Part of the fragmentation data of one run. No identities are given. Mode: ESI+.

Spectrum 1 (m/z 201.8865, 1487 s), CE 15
  Peak m/z I(rel) [%]
  111.8936       41.2
  112.1121       64.7
  112.9044       64.7
  115.9351       44.1
  129.9104       41.2
  135.9041       76.5
  136.9073       97.1
  138.9839       49.8
  140.9028       61.8
  146.9571       76.5
  157.8886       61.8
  157.9586       55.9
  167.9202       94.1
  180.9353      100.0

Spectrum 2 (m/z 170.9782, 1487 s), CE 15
  Peak m/z I(rel) [%]
  100.0779       51.8
  116.9351       59.4
  120.9537       75.0
  124.9641       59.4
  138.9617       46.9
  153.0634      100.0
  153.9095       59.4
  156.9635       96.9

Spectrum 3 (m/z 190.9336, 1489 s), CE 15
  Peak m/z I(rel) [%]
  107.0488       93.5
  114.8910       24.3
  116.9318       18.2
  122.9706       38.8
  124.9688       20.0
  132.9020      100.0
  132.9063       36.0
  134.9063       31.6
  135.0411       20.3
  135.0466       27.4
  136.9328       21.9
  147.0453       44.9
  149.0594       23.1
  150.9119       23.1
  168.9273       29.1

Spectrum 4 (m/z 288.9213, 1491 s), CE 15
  Peak m/z I(rel) [%]
  113.8699       68.8
  114.0667       36.4
  116.9326       54.6
  129.9035       32.4
  138.0579       34.3
  140.9149       64.7
  159.9235       32.4
  171.8584       44.5
  173.8522       48.5
  173.8674       36.4
  186.8786       38.4
  188.8774       60.7
  189.8733       52.6
  189.9723       34.4
  192.8756       32.4
  203.9138       34.4
  208.8981       32.4
  209.8721       70.7
  209.8799      100.0
  210.8707       96.4
  210.8783       56.2
  211.8645       40.5
  211.8736       36.4
  227.8878       52.6
  231.8443       50.6
  231.9162       66.7
  232.8310       74.9
  252.8938       52.6

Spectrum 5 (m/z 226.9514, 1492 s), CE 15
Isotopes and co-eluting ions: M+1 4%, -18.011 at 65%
  Peak m/z I(rel) [%]
  106.9748       13.9
  108.0900       16.5
  113.9758       15.2
  126.8745       12.5
  132.9046      100.0
  133.8836       17.2
  134.0986       24.5
  148.9056       11.2
  149.9040        9.7
  149.9086       57.9
  150.9148       30.5
  150.9193       15.1
  154.9085       18.4
  154.9261        9.3
  156.8918       20.5
  156.8982       12.5
  157.8860       11.2
  158.9274       12.5
  167.9159       10.6
  170.9167       11.2
  176.8969       31.7
  177.8574       13.9
  185.8827       11.2
  185.9304        9.9
  194.9102       36.3
  208.9486       15.9
  220.0989       11.2

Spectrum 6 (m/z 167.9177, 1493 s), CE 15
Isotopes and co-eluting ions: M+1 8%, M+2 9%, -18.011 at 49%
  Peak m/z I(rel) [%]
  116.9346       70.4
  121.9542      100.0
  130.0637       85.2
  132.9294       96.1
  133.9105       55.6
  153.0703       59.3

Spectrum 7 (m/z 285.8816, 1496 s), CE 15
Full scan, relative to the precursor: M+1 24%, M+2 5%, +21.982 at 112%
  Peak m/z I(rel) [%]
  111.8923        5.2
  128.8737        8.7
  136.0592        4.7
  149.9517        6.0
  150.9087        6.5
  150.9164        6.7
  170.8847        6.2
  171.8548        5.0
  174.8762        5.2
  190.9333        5.0
  191.0242       12.9
  196.8522        5.4
  209.8742      100.0
  210.8664        7.8
  210.8763       24.8
  212.8700        6.7
  220.8920        5.2
  222.1802        6.2
  227.8824       12.2
  227.9012        4.9
  229.8776        9.2
  230.8869        6.5
  245.8911        7.1
  246.9004        6.7
  250.8970       13.0
  250.9089        6.4
  254.9200        5.0
  268.9083        5.2

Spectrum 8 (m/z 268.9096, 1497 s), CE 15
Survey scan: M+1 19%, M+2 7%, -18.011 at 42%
  Peak m/z I(rel) [%]
  116.9440       24.8
  127.0630       16.0
  128.8929       15.2
  140.1270       20.0
  140.9126       15.9
  143.0742       15.9
  149.0408       23.2
  162.9086       26.4
  163.9081       16.0
  167.0745       16.8
  168.8164       15.8
  173.1287       17.6
  181.8680       24.0
  182.9988       15.2
  186.8807       28.0
  188.8543       16.8
  192.8679       16.0
  210.8738       21.5
  210.8800      100.0
  211.9315       18.4
  212.8684       16.7
  213.8819       16.0
  224.9152       40.0
  224.9316       19.2
  228.8888       16.0
  241.8922       20.8
  250.9167       19.2
  255.1776       25.6

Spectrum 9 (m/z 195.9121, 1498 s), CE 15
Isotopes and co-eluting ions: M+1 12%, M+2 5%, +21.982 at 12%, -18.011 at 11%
  Peak m/z I(rel) [%]
  114.1344       91.7
  118.9283       46.5
  120.9532       69.4
  122.9514       44.4
  133.9114       54.8
  138.9659       80.6
  140.8970       72.2
  140.9181       63.9
  145.9104       66.7
  148.9035       47.2
  150.9677       72.2
  151.9147       61.1
  154.9071       38.9
  162.9765       47.2
  176.8566       77.8
  181.0858      100.0
  184.0802       44.4

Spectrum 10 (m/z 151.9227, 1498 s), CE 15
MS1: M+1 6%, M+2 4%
  Peak m/z I(rel) [%]
  116.9298       81.8
  116.9678      100.0

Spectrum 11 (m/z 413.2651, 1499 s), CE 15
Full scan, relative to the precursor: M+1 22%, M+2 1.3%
  Peak m/z I(rel) [%]
  123.0563       86.1
  144.9113       30.6
  182.8753       53.6
  194.8154       45.9
  198.8859       34.4
  204.9107       38.3
  209.8760       88.0
  218.8778       30.6
  244.7959       44.0
  247.8005       44.0
  249.8342       47.8
  253.1667       30.6
  255.8611       55.5
  259.7730       53.6
  262.8064       70.8
  265.8109       42.1
  267.8498       47.8
  280.7801       59.3
  282.2992       38.3
  287.7804       38.3
  290.8105       40.2
  296.7769       38.3
  308.7839       36.4
  309.8032       44.0
  329.8831       40.2
  361.8918       40.2
  362.8277       34.4
  413.2645      100.0

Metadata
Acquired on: Waters SYNAPT G2-S
